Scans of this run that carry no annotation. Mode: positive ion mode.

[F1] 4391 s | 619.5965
135.1112;66,149.1487;73,193.2277;42,205.2522;61,233.2511;99,247.2917;55,263.2074;45,275.2452;53,289.3494;42,297.3262;49,345.3390;435,363.3810;999,373.4341;207,601.8074;58

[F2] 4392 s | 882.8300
552.5352;40,553.5339;36,579.5895;284,580.5789;936,581.5629;999,582.2975;43,607.5966;75,608.6152;265,609.6105;306

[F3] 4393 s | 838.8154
184.0716;999,233.0740;49,236.0271;430,261.8966;45,292.2979;258,310.3140;56,363.7133;44,438.8286;47,551.5017;166,565.5165;254,569.4926;57,653.5423;75,655.6152;129,693.7407;49

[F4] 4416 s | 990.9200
577.6128;118,578.5705;303,579.5632;240,604.5782;280,605.5798;344,606.6024;318,607.5928;300,688.6756;287,689.6807;537,690.7071;787,691.7171;999,716.7143;199,717.7053;340,973.9877;436

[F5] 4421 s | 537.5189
113.1169;80,127.1062;91,141.1258;132,155.1617;197,169.1626;202,225.1711;395,263.2465;231,281.2157;999,282.2556;116,297.2733;165,504.1676;223,505.1213;102,519.9379;939,520.9554;311

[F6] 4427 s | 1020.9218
635.6163;30,651.6641;35,663.7493;65,675.7206;999,707.6692;27,719.6779;51,721.7565;62,735.7846;77,736.5970;30,738.7504;70,740.7202;47,764.9646;35,986.3574;41,1003.9855;619

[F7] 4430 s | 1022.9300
665.6975;76,675.6798;357,676.7194;145,677.7935;121,691.5974;59,693.7277;53,721.7899;51,749.7103;52,761.2835;39,937.9089;90,1005.0878;56,1005.9637;999,1006.9521;78,1022.9264;183

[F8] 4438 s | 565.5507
127.1286;247,155.1166;281,169.1795;304,183.0710;242,225.2325;354,239.2318;287,253.1913;393,263.2628;324,281.2564;842,291.3508;287,297.2556;322,309.2945;999,547.6069;251,548.4233;203

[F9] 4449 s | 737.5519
184.1296;203,245.1517;120,263.2558;999,359.2887;141,369.3179;287,425.4426;121,455.3851;154,583.6050;160,591.5751;414,601.5629;384,613.5530;136,663.5742;406,719.5618;320,720.4860;229

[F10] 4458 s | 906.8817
283.0340;50,286.9550;36,551.5085;63,577.5817;199,578.4755;37,579.6256;183,604.5964;49,605.5521;999,606.6251;201,607.6630;416,633.5907;302,647.5506;153,888.8006;46,889.9577;136

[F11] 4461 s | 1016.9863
577.6386;131,605.5620;999,630.6859;116,631.7200;108,633.6112;610,661.7380;220,689.7516;565,693.7188;95,715.0223;100,715.7108;915,717.7230;742,743.7200;460,982.0455;97,1000.0681;646

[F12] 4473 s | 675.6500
184.0795;198,233.1977;100,247.2474;117,253.2489;117,265.2105;132,337.3190;94,373.3519;485,374.3245;163,375.3744;400,391.4138;999,392.4745;385,401.4889;255,419.4056;519,657.4730;202

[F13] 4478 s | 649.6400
184.1516;51,219.2388;48,220.2679;70,277.3169;48,298.3421;43,309.3062;53,366.4495;47,373.4241;303,374.3724;469,391.4532;542,392.4247;999,619.7466;52,631.7499;284,632.7290;130

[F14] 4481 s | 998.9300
449.9424;165,454.1779;157,530.5377;186,613.5168;166,630.6447;298,643.2816;218,651.6630;164,670.9435;287,715.5524;316,862.5808;237,914.0654;450,928.6819;178,980.7778;524,981.8638;999

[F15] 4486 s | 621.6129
155.1349;404,169.1764;500,183.1626;436,197.1857;613,211.2708;354,225.2166;421,239.2469;561,253.2662;401,297.3201;486,309.3608;561,347.3380;647,365.3781;999,603.7158;349,604.7795;304

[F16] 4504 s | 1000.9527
603.6281;535,632.7043;452,633.5367;273,651.7901;262,669.8545;272,673.7216;300,676.6875;356,687.6361;429,690.7719;337,701.7749;999,782.6567;261,916.1429;744,983.3636;641,984.1137;574

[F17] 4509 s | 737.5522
184.1311;178,263.2288;999,264.1920;121,494.5195;78,591.5693;166,597.6027;220,601.5636;148,612.5201;82,639.7079;114,663.5686;176,679.6855;86,692.1693;80,719.6555;249,720.5231;352

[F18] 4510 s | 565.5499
127.1419;98,141.0607;167,169.1786;267,197.1678;123,239.2326;134,281.2913;286,291.2623;379,297.3502;341,309.2862;999,341.2507;179,353.3742;103,547.4481;140,548.3717;199,557.0562;85

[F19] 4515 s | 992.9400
578.5512;229,579.6029;258,580.6271;123,605.5873;229,606.5933;621,607.5950;590,689.7928;136,690.6873;660,691.6899;999,692.7055;526,693.7201;572,718.7098;217,719.7242;317,975.9515;163

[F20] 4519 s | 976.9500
549.6242;161,565.6349;165,577.6251;81,591.8543;129,605.6378;83,607.8340;104,675.8152;434,677.7155;999,691.7262;203,703.7412;315,815.0180;86,855.6096;81,917.8810;98,959.7435;364

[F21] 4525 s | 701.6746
184.1200;85,205.2108;43,247.3072;46,261.3121;44,293.2984;59,307.3141;61,317.3447;54,349.3535;81,363.3966;107,373.3722;429,391.4549;587,419.4597;999,683.6785;89,684.5330;69

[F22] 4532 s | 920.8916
521.7592;286,551.7363;201,565.7574;314,587.5788;375,591.5652;287,619.5758;598,621.5243;480,639.6122;217,647.8965;271,835.6339;223,885.8215;216,902.4851;202,903.7396;999,920.8860;998

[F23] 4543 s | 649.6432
169.2213;228,183.1772;348,197.1646;427,211.2618;422,225.1196;295,239.1640;418,297.2504;305,337.3301;594,374.4561;187,375.3879;945,393.4196;999,593.4830;163,631.7005;730,632.6614;671

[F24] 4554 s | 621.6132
141.1350;445,155.1518;520,169.2013;514,183.1905;541,211.1431;533,225.2215;790,239.2188;882,267.3126;211,297.2009;657,309.2560;990,347.3940;999,365.4525;944,603.6498;434,604.4951;147

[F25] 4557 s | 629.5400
159.0449;30,163.1577;44,201.1438;31,205.2178;31,267.2130;75,271.2709;92,289.2742;59,341.3027;999,342.2946;371,343.3287;230,345.2827;270,346.3056;28,555.5904;36,612.6426;43

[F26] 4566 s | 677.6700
308.6646;251,370.3724;189,373.4214;293,374.3966;381,375.4348;489,391.4638;229,393.4000;792,421.2885;195,617.5399;304,621.4630;590,647.7563;192,659.6964;324,660.4642;999,661.3989;395

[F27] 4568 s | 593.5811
155.0890;97,197.2407;127,239.1438;144,253.3034;116,281.3018;191,309.2470;470,325.3170;275,337.3708;100,459.5157;135,551.4774;92,575.5345;162,576.5340;104,577.2073;96,585.1877;999

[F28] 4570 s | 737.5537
184.0221;150,185.0323;160,263.3305;592,264.9458;224,475.2961;245,583.5757;204,601.6136;131,611.5364;194,625.6037;141,663.6237;496,664.4012;138,719.8362;700,720.6714;140,737.5531;999

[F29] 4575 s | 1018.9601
605.6061;999,633.6334;393,635.7653;54,661.7137;72,663.6895;106,689.7776;196,691.7741;180,717.7347;965,719.0662;39,719.7358;709,745.8201;183,933.6757;31,934.5978;25,1002.0287;132

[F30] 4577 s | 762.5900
184.0054;999,185.0392;160,186.0312;82,378.2971;39,524.5406;21,577.6025;119,745.6522;27

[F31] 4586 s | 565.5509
169.1433;349,182.9559;193,197.0742;262,225.2654;179,253.2961;296,281.2974;999,291.3623;297,297.2694;172,309.3844;772,353.3318;221,505.0912;173,547.4185;561,548.3768;561,556.8758;191

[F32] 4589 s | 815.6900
184.0161;999,185.0059;42,505.4087;24,630.6503;87,653.7549;53,756.6011;44,757.6528;102,772.7883;30,797.7462;220,798.5948;47

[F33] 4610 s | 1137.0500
833.8015;48,834.8779;250,835.8265;328,862.0363;79,862.8754;746,863.8995;999

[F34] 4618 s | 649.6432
127.1022;160,155.1731;181,169.1680;261,183.1701;230,197.2425;314,225.2472;199,253.2657;277,267.2933;220,297.3646;269,375.3947;613,393.4714;999,593.5776;130,631.7367;644,632.8439;389

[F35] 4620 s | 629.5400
159.1090;34,203.1387;37,267.2935;68,270.2609;28,271.1868;83,289.2190;56,339.3543;32,341.2964;999,342.2942;368,343.2921;248,345.2738;261,555.4476;37,611.4867;33,612.6020;55

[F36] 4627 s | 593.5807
155.0308;124,183.1581;122,197.1749;109,239.2982;66,253.2830;76,281.3158;69,297.3640;69,309.3560;314,337.3778;118,443.8062;75,550.4713;53,575.5448;119,577.2361;83,585.1244;999

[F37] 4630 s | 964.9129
579.5901;999,607.6698;34,663.6834;975,664.7685;24,691.7115;429,947.6989;24

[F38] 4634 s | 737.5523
175.0875;95,185.2061;97,263.3042;999,301.2932;217,378.4029;93,475.3613;353,488.3423;102,493.5043;130,597.3486;97,625.5485;289,663.6316;400,664.6395;121,702.5550;173,719.6621;182

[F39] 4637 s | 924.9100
299.0698;144,303.0718;106,577.7233;171,579.6766;253,603.6080;169,605.6946;129,623.6086;175,650.7050;131,651.6030;257,664.7032;272,665.5511;269,864.7543;91,907.0813;118,907.8293;999

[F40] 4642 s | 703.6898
184.0219;999,340.3191;55,363.6699;20,364.2870;158,365.2586;178,391.4437;117,401.3922;38,419.4243;116,605.6490;48,685.5927;140,686.5443;49,695.2914;50

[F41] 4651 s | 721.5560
184.0161;999,185.1183;137,186.0591;49,409.4282;41,469.2355;81,580.6818;51,594.4293;38,595.3986;507,606.5324;485,661.5925;375,662.4671;45,665.6231;50,704.0302;210,704.6329;362

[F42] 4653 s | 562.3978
240.7746;110,279.2677;182,280.3188;271,292.1475;114,324.2765;125,350.3497;95,415.4841;90,459.2914;90,474.3651;130,489.2996;166,518.5278;118,540.1422;119,544.5713;999,545.4099;303

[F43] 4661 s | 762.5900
184.0082;999,185.0479;188,186.1518;77,378.3074;32,577.5701;225,621.6527;49,744.6531;40,745.6345;31

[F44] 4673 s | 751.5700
277.3053;243,362.3510;195,364.2498;999,365.2932;762,387.3238;336,388.3657;565,390.3021;500,391.2894;668,392.3220;208,393.3743;220,610.5930;254,627.5745;350,709.5389;180,733.6622;420

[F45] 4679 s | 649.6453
155.0375;271,169.1967;212,183.1793;244,197.2244;365,211.2235;403,225.2392;265,253.3050;260,281.2767;335,309.2148;283,325.3035;631,347.3783;267,365.4518;563,631.6584;999,632.6298;655

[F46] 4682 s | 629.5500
163.1410;29,187.1460;30,203.1766;44,205.1233;31,267.2965;55,271.1882;81,289.2467;68,339.2596;28,341.2924;999,342.2809;451,343.3014;213,345.2166;223,346.2067;28,612.6667;44

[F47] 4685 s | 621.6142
155.2004;325,184.0849;377,211.1604;378,225.2704;704,239.1772;428,253.2144;431,281.2515;384,309.3309;844,347.3936;454,365.4058;999,565.0724;434,603.7238;949,604.4462;870,612.3773;365

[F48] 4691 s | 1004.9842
309.2596;999,591.6118;378,605.8256;406,638.6837;473,641.6308;414,703.6941;437,705.7433;448,741.4393;370,745.7350;426,835.5984;435,857.6055;399,904.5841;643,919.5247;890,988.0048;671

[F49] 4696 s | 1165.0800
861.9097;122,862.8069;503,863.9540;999,889.8696;129,890.9485;568,891.8648;938,892.5685;41

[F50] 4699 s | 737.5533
186.2001;121,245.2893;131,263.1865;999,301.2773;125,303.2515;105,319.2457;130,457.2643;112,591.6436;184,609.4369;126,613.6879;178,663.6183;298,707.7096;176,716.0164;120,719.7626;145

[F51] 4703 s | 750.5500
184.1160;59,359.3206;60,361.3754;149,364.2581;999,365.3129;151,366.3289;71,387.2916;619,390.2699;695,392.2961;312,493.5043;44,609.6111;200,626.6259;61,707.6573;92,732.6049;331

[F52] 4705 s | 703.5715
184.0079;999,339.3282;28,340.3474;61,364.2368;218,365.2273;160,541.7668;24,685.6797;217

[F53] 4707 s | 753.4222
340.0519;163,361.3533;334,362.3069;293,364.2941;91,365.2508;100,379.3836;620,390.3206;83,392.2382;999,393.3185;839,441.3553;49,612.5938;155,710.7402;62,735.5753;565,736.5589;255

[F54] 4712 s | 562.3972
194.1222;169,207.0617;223,228.1626;116,255.1008;331,279.2608;129,280.2582;218,297.1865;111,307.2734;158,371.2935;198,461.1757;123,499.3495;138,502.5073;161,521.4442;152,544.9695;999

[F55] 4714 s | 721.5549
183.9861;999,185.0756;93,343.0693;31,387.4339;32,453.4119;36,469.3590;88,580.6243;79,595.4090;600,596.3766;53,597.5567;80,606.5000;366,661.4980;415,686.3962;32,704.4844;318

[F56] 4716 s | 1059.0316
460.3498;356,593.6182;215,651.9312;212,686.5691;182,689.7742;317,731.3295;248,803.6124;468,838.6008;316,900.6918;214,923.8373;188,928.0684;388,956.7764;557,1040.6918;369,1041.7672;999

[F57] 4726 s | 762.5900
184.0170;999,185.0057;275,186.0391;87,378.3247;73,563.7002;21,577.5260;152,621.6724;23,744.9988;38,745.7065;31

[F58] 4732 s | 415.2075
91.1249;32,119.0470;999,126.9858;66,132.9815;45,247.1147;31,259.0763;26,277.0906;105,279.1710;33,295.1075;301,397.3493;70

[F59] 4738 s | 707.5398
184.0382;999,185.0876;269,445.2746;33,451.2744;30,561.7064;34,580.3739;51,581.5546;38,584.3477;34,592.4020;103,614.5184;84,647.5858;46,689.8694;112,690.7484;56,707.5411;273

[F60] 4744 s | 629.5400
159.1003;33,163.1648;35,175.1279;30,203.2206;35,267.2450;32,271.3059;97,289.2722;51,327.3122;28,341.2888;999,342.3028;390,343.3679;256,345.3285;240,555.6326;32,612.6826;31

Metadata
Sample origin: Homo sapiens
MS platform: LTQ Orbitrap Velos
Study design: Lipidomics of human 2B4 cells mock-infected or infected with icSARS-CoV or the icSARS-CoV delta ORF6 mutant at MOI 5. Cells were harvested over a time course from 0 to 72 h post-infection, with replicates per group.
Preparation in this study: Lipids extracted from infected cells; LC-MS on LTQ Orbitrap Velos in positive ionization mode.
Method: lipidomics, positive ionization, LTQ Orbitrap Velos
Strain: 2B4
Time: 48 h post-infection
Treatment: icSARS-CoV delta ORF6 mutant infection
Material: cells
Dose: MOI 5
Dataset: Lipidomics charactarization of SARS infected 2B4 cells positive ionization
